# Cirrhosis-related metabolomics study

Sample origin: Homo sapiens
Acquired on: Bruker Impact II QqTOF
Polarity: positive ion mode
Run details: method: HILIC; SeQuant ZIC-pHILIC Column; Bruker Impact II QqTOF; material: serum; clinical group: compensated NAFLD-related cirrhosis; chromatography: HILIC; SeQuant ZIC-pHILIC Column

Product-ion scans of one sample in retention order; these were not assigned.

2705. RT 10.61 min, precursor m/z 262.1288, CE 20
133.061 100

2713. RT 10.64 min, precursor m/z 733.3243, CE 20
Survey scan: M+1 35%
733.330 100

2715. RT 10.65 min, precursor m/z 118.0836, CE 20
70.065 64
72.081 53
74.060 45
118.087 100

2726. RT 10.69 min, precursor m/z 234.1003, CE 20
128.033 100

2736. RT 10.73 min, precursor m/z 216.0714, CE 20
156.042 100

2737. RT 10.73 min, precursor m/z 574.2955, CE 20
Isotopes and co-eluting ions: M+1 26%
574.295 100

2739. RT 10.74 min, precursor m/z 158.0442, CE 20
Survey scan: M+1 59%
70.065 100

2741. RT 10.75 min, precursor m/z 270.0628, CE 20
212.095 100

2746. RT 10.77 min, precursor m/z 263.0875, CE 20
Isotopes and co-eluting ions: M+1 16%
203.052 100

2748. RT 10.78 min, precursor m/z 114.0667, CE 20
70.065 100

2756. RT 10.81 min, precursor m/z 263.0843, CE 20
203.052 100

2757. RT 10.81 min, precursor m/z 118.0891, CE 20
118.086 100
